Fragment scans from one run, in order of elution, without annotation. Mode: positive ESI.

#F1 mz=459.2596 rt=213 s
173.035	6
178.013	10
210.066	8
215.150	7
251.097	11
272.123	6
277.231	6
285.137	12
293.209	7
308.134	6
351.156	8
383.087	6
404.208	7
417.136	7
456.229	9
457.209	7
457.244	7
459.255	100

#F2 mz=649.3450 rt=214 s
89.063	2
278.146	3
283.036	2
292.129	3
300.173	3
347.089	4
365.098	3
422.138	3
463.250	3
479.228	3
487.286	13
488.289	3
586.303	3
646.306	4
646.315	2
647.288	3
647.362	2
649.339	100

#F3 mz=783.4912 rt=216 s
228.104	8
275.210	8
285.135	10
303.195	9
335.688	9
393.224	7
399.279	7
423.277	9
425.259	8
447.139	7
531.243	9
558.229	7
569.275	7
607.573	7
649.335	13
674.239	8
747.821	8
783.486	100

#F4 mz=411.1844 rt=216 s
156.039	12
176.037	12
179.964	12
184.144	12
188.078	12
246.093	11
246.992	11
278.342	12
308.292	12
333.200	18
334.160	11
363.653	12
366.276	13
400.859	12
409.184	14
409.217	18
409.251	17
411.180	100

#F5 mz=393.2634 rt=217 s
80.115	11
126.098	9
182.052	9
207.158	9
257.114	9
271.168	10
275.205	11
279.126	19
298.927	10
314.259	9
324.097	10
333.176	9
345.126	9
352.193	10
361.168	9
383.244	11
391.244	14
393.261	100

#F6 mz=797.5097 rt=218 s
133.102	5
164.985	5
253.157	5
291.195	6
300.136	6
333.195	9
334.161	6
342.161	6
378.177	6
378.223	6
405.454	7
459.249	5
486.227	6
564.386	5
621.423	6
640.406	6
793.387	8
797.502	100

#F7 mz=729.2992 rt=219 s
152.807	4
195.059	4
281.099	12
299.114	5
365.232	8
367.135	11
368.137	5
369.139	5
381.253	5
385.149	4
459.252	4
471.177	5
539.210	5
644.258	4
649.333	4
727.337	5
727.399	5
729.292	100

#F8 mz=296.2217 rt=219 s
107.995	9
151.055	8
151.148	10
153.018	8
157.102	9
160.994	9
161.098	9
165.100	8
197.132	8
203.015	9
211.054	9
245.154	8
260.080	10
267.992	8
274.082	11
275.203	10
288.276	10
296.218	100

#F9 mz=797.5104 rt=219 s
133.985	8
137.064	8
151.112	8
224.082	7
245.079	9
258.206	7
275.210	7
300.136	7
333.216	8
347.118	8
348.101	7
356.148	8
407.150	7
638.258	10
759.253	9
793.363	11
794.380	15
797.502	100

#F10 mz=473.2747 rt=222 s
137.099	8
145.104	8
181.028	8
187.064	8
194.066	8
209.111	8
240.941	8
275.204	8
314.102	9
315.129	8
356.129	8
391.236	10
406.295	8
439.196	8
456.138	11
471.149	11
471.261	13
473.272	100

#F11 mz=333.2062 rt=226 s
95.084	1
110.979	1
149.026	1
156.035	1
162.980	1
171.067	1
173.015	1
189.015	1
227.023	1
228.056	2
248.123	1
252.126	3
261.134	2
277.201	1
287.206	1
292.692	1
331.184	1
333.203	100

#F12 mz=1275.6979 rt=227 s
304.258	4
317.202	3
330.176	3
377.226	2
487.273	2
588.155	2
646.343	3
647.355	2
649.339	100
649.454	3
650.341	33
651.345	14
652.346	6
652.392	3
653.094	2
677.022	3
689.318	2
939.421	2

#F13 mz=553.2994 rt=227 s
173.137	6
225.793	5
246.849	4
247.171	5
250.731	5
297.134	5
319.183	5
325.236	8
334.202	6
366.253	6
385.198	4
391.238	8
435.489	5
485.294	6
509.488	5
527.000	5
551.251	15
553.296	100

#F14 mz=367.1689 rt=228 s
147.117	4
214.936	3
221.113	7
229.064	4
235.129	4
263.126	5
291.166	3
315.192	3
331.188	48
332.188	12
333.203	46
334.204	7
348.213	6
349.162	5
351.252	5
355.653	4
365.234	14
367.164	100

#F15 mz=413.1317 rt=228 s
133.072	13
156.031	11
207.107	12
215.028	12
219.050	11
221.114	18
233.071	11
251.955	12
311.157	14
333.160	31
333.204	100
333.249	11
333.661	26
334.171	12
334.211	16
334.664	13
411.506	12
413.128	32

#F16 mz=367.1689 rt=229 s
133.101	3
159.124	4
179.039	2
221.115	9
277.211	3
305.176	3
313.172	2
329.143	2
330.118	4
331.188	62
332.190	13
333.202	28
334.207	4
349.112	2
349.166	3
365.142	4
365.225	7
367.164	100

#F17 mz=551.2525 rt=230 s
149.026	16
201.109	17
207.136	17
209.983	24
233.117	16
239.094	18
249.227	15
263.124	22
285.136	16
306.192	18
325.235	71
349.169	18
369.271	16
403.401	16
411.207	15
498.991	17
549.296	35
551.247	100

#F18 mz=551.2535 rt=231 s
141.003	12
264.120	16
279.239	13
289.927	12
305.207	12
310.235	14
311.171	15
325.233	62
326.244	19
329.137	11
341.055	14
351.249	11
353.275	12
366.657	13
374.186	12
400.042	11
480.239	11
551.247	100

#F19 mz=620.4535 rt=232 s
182.955	3
185.099	3
251.093	3
270.247	4
305.162	3
310.235	33
311.235	4
329.225	3
331.190	3
331.225	4
333.203	100
334.163	3
334.206	31
335.188	5
355.217	3
385.108	3
391.175	3
618.477	3

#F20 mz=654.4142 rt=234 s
221.078	4
221.115	9
310.234	100
311.236	24
329.268	4
331.187	22
333.202	19
334.209	4
341.740	3
365.194	5
367.163	58
367.242	4
368.167	31
368.257	3
369.176	63
370.185	7
371.177	15
573.230	4

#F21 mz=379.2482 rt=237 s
109.007	4
155.104	6
220.924	5
237.010	4
251.128	5
254.155	5
275.204	5
277.216	7
310.233	5
333.140	4
343.159	4
346.184	4
347.154	5
367.701	4
376.174	7
377.190	8
377.231	14
379.244	100

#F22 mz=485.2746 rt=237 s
156.143	5
196.136	5
219.185	6
223.106	6
276.215	5
288.252	7
319.122	5
328.082	5
333.195	5
351.212	6
352.993	5
379.063	5
409.216	5
449.321	5
483.131	19
483.187	5
483.655	5
485.270	100

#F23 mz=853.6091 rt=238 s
135.000	11
148.043	10
202.134	10
227.125	10
234.072	10
282.116	9
335.075	10
383.166	13
393.224	10
437.191	17
438.197	22
485.276	16
486.254	13
507.181	10
674.792	9
793.580	9
807.995	21
853.604	100

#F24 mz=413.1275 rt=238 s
119.083	14
120.087	5
135.083	5
137.138	5
159.114	5
221.114	20
240.774	4
244.077	5
251.135	4
252.130	4
331.185	21
332.186	5
333.203	100
334.208	14
335.204	5
350.269	4
411.112	9
413.123	30

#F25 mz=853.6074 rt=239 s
250.101	8
253.141	9
295.090	9
335.086	10
380.114	8
391.252	8
505.686	10
511.088	9
541.131	8
655.975	11
694.137	8
738.512	8
753.292	8
793.588	11
793.669	8
808.001	11
809.010	8
853.600	100

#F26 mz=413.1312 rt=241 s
119.086	1
191.144	1
209.113	2
221.114	13
222.115	3
235.130	2
251.125	1
275.199	2
291.195	3
315.190	2
331.186	9
332.189	4
333.204	100
334.207	16
335.214	2
411.112	6
411.181	2
413.127	27

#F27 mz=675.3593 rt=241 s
134.107	12
137.131	11
163.135	11
177.018	12
185.039	10
212.108	11
274.122	11
299.120	11
310.234	10
353.154	11
363.031	10
388.215	12
438.154	10
506.236	11
566.236	13
615.377	11
654.297	10
675.354	100

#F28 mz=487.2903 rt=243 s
125.059	9
145.101	14
157.020	11
211.118	11
271.109	10
333.160	11
333.200	15
347.144	11
377.237	12
410.018	11
413.116	18
413.280	10
422.212	10
472.266	14
484.132	15
485.134	46
485.278	28
487.285	100

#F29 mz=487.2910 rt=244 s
203.194	7
251.100	7
256.167	7
270.245	7
295.035	9
297.175	7
301.223	7
315.175	9
329.270	7
347.130	8
372.076	10
413.232	8
427.688	7
438.059	7
484.790	8
485.129	12
485.275	28
487.287	100

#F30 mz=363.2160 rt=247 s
132.094	6
158.968	6
175.017	6
175.146	7
180.996	7
192.958	6
203.083	6
213.048	6
223.077	8
321.153	7
322.140	6
339.149	6
346.170	7
349.175	6
354.153	8
361.144	30
361.238	6
363.214	100

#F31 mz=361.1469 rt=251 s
106.062	4
164.120	3
205.070	3
215.992	4
228.089	3
277.092	4
307.165	4
321.150	15
322.163	5
324.149	4
324.183	3
333.200	4
339.159	4
341.132	5
350.281	4
359.159	5
359.220	12
361.144	100

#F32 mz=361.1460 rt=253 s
109.115	12
163.112	14
219.059	12
251.176	12
255.111	12
273.095	11
283.168	22
287.166	16
295.104	14
301.189	12
321.147	56
323.175	14
324.159	12
343.224	11
349.116	11
359.163	13
359.217	14
361.146	100

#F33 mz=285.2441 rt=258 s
103.027	7
120.100	7
137.138	6
173.158	7
174.116	7
187.064	7
187.105	6
193.230	9
202.115	6
205.079	6
205.130	7
226.256	9
227.193	6
229.212	7
239.156	7
270.250	8
273.155	7
285.241	100

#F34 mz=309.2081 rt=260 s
107.083	3
109.103	3
120.091	3
125.096	3
145.097	3
147.079	3
151.111	3
162.103	3
171.106	5
211.133	4
223.131	15
224.133	4
245.187	3
261.132	3
263.200	5
273.186	8
291.195	100
292.199	19

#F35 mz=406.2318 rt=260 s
131.002	8
147.029	7
156.035	16
173.090	6
185.012	8
207.108	5
252.129	32
261.133	16
291.195	14
293.054	10
309.210	7
323.182	6
331.187	100
332.193	6
337.180	20
365.189	10
397.229	8
406.228	35

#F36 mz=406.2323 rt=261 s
110.017	8
147.029	29
156.036	19
191.029	13
241.167	8
252.133	26
253.138	8
261.136	17
275.045	9
285.173	16
293.052	21
331.185	100
332.180	16
337.173	20
337.682	13
378.704	9
403.199	10
406.228	65

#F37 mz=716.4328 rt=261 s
156.028	4
252.129	14
261.134	8
291.024	4
333.154	9
363.217	5
377.217	6
403.245	6
407.201	13
407.269	5
447.234	5
484.278	100
484.781	43
485.282	9
485.778	4
486.263	5
503.251	8
713.133	5

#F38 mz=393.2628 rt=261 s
141.027	6
147.120	6
155.106	6
158.991	6
162.102	7
173.106	8
182.125	7
273.043	6
275.046	7
293.054	6
323.238	6
341.117	7
345.171	7
347.156	6
348.187	6
373.131	6
377.222	10
393.259	100

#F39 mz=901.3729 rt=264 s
252.136	7
281.100	16
282.100	7
299.105	13
367.137	23
453.172	16
471.183	7
487.286	21
539.209	23
540.223	13
557.218	6
625.245	24
643.260	8
711.284	15
729.291	6
797.314	17
798.317	7
901.365	100

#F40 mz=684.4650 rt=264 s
109.100	5
227.048	10
276.227	7
337.181	5
349.150	5
363.211	5
375.173	7
393.191	5
406.248	5
407.237	20
408.234	7
424.262	14
442.268	5
450.249	7
487.291	8
630.421	14
648.433	8
684.457	100

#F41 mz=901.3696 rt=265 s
281.100	25
299.108	9
367.135	15
379.154	8
453.172	22
454.167	10
471.183	8
484.802	8
487.291	14
539.204	24
557.214	13
625.243	15
643.262	8
711.293	9
729.293	14
797.317	9
815.332	8
901.368	100

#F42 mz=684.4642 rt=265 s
132.007	12
152.117	10
201.073	23
207.185	10
214.186	11
276.240	11
361.154	14
365.181	10
366.174	10
407.232	26
424.263	15
425.243	16
600.859	11
630.424	17
631.434	12
648.433	16
666.456	13
684.462	100

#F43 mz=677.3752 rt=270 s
163.094	8
258.025	9
265.192	7
393.267	7
407.304	7
409.169	7
445.206	8
446.236	9
455.170	8
487.290	8
515.316	15
516.320	12
521.143	10
533.177	7
535.260	7
556.722	9
674.349	12
677.369	100

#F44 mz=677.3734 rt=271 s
218.168	6
280.102	6
293.060	7
311.063	6
312.092	6
329.093	6
365.107	8
382.248	6
406.286	7
409.113	6
421.130	6
432.083	6
515.313	10
516.311	7
551.242	6
569.262	6
625.191	7
677.369	100

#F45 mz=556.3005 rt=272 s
133.102	8
162.107	6
203.020	7
215.139	7
252.131	7
261.141	11
324.153	11
331.107	7
487.286	100
488.291	32
503.262	8
518.235	6
528.976	7
530.524	8
545.506	8
547.809	7
554.329	11
556.294	30

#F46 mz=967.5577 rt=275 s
158.997	9
191.020	10
252.139	11
267.277	11
275.043	11
347.167	17
487.284	36
488.285	14
489.298	9
501.246	11
503.258	100
504.259	30
505.260	12
509.261	12
537.380	11
554.335	10
736.417	21
967.554	21

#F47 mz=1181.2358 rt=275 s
446.210	4
484.279	100
484.782	54
485.282	15
485.778	10
486.777	5
487.284	5
488.126	3
642.267	3
659.865	4
716.428	35
716.930	24
717.430	12
717.940	4
948.550	6
949.092	8
949.565	4
950.073	5

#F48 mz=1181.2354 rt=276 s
211.205	2
303.250	2
484.279	100
484.779	49
485.282	16
485.784	7
486.271	3
486.773	2
716.427	26
716.927	22
717.429	11
717.929	4
721.320	2
948.573	4
949.074	7
949.581	5
950.062	2
950.103	2

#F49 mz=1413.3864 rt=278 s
303.259	3
415.342	3
484.279	100
484.781	45
485.279	25
485.781	6
486.781	3
487.288	2
509.267	4
716.428	8
716.928	10
717.426	8
717.928	8
948.573	9
949.081	10
949.583	7
950.084	3
1182.270	4

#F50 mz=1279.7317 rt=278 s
347.675	6
357.155	6
466.709	6
487.287	39
488.289	17
489.272	6
489.331	6
815.424	100
815.945	6
816.431	67
817.427	35
818.438	9
819.430	6
820.425	6
821.444	20
822.451	6
859.862	6
1279.726	29

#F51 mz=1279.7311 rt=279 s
285.240	4
357.147	5
462.746	4
487.286	30
488.292	4
489.262	5
581.313	5
636.250	4
812.457	6
813.458	5
815.424	100
816.427	66
817.428	12
819.431	5
821.442	43
822.440	6
823.455	7
1279.724	27

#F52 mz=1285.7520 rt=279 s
357.148	14
358.149	5
458.040	5
487.285	100
488.288	36
489.290	12
490.272	5
802.445	5
815.436	8
816.422	24
817.426	11
818.429	5
819.427	6
820.427	6
821.439	56
822.447	23
823.454	7
1285.737	9

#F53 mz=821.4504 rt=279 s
207.027	8
219.050	7
233.151	6
285.176	6
347.216	6
357.146	35
368.183	6
419.207	6
423.221	8
424.222	6
487.287	100
488.291	33
489.286	10
490.260	12
600.161	6
802.451	6
817.481	6
821.445	47

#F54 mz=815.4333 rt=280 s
158.997	16
173.013	10
293.053	11
295.077	7
323.174	9
345.188	11
353.206	9
357.151	9
487.286	43
488.290	14
489.239	8
503.279	11
544.215	8
601.317	8
653.368	9
654.616	8
657.797	8
815.426	100

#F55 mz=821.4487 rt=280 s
279.070	4
337.028	4
357.149	17
359.138	5
425.215	5
467.230	5
487.287	100
488.292	25
489.291	6
497.256	5
587.245	4
631.256	4
701.292	4
747.072	5
800.373	4
816.429	8
818.438	5
821.444	30

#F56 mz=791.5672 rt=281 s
187.151	14
193.119	11
199.136	11
208.996	9
261.131	10
275.198	11
292.134	9
325.173	10
358.161	9
399.136	9
406.287	10
472.371	12
487.284	37
488.297	9
510.293	11
571.301	10
774.535	11
791.566	100

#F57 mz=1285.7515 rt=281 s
357.147	17
371.169	7
375.162	6
421.216	6
487.004	6
487.285	100
488.289	27
489.283	11
590.253	7
730.247	6
781.196	6
803.466	7
816.437	18
818.441	9
821.440	40
822.440	31
824.340	6
952.348	7

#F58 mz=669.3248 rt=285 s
111.044	11
181.071	10
325.184	10
357.146	100
358.147	36
359.139	12
360.148	10
363.073	9
453.274	9
501.208	10
527.211	9
558.841	9
571.210	9
591.234	9
601.270	11
628.713	10
651.324	11
665.356	9

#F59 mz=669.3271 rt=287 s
175.112	4
269.173	5
339.193	6
357.149	100
357.266	5
358.148	26
359.152	11
378.197	4
408.654	4
504.604	4
507.339	5
595.247	6
599.400	4
622.775	6
628.718	4
666.222	5
667.323	10
667.422	4

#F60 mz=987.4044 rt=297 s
281.097	13
357.156	13
436.276	11
453.178	17
513.308	38
539.209	14
540.214	15
601.258	17
625.240	15
626.247	19
643.250	17
657.652	12
711.283	16
729.296	14
752.420	21
797.310	18
799.318	12
987.401	100

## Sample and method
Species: Cyanobacteria
Mass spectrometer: maXis
Study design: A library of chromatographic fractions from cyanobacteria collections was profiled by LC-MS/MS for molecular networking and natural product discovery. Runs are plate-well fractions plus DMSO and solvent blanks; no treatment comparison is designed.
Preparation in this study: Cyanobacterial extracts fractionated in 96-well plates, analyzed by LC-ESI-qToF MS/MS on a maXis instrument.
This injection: method: LC-ESI-qToF MS/MS, maXis
Title: Cyanobacteria
Repository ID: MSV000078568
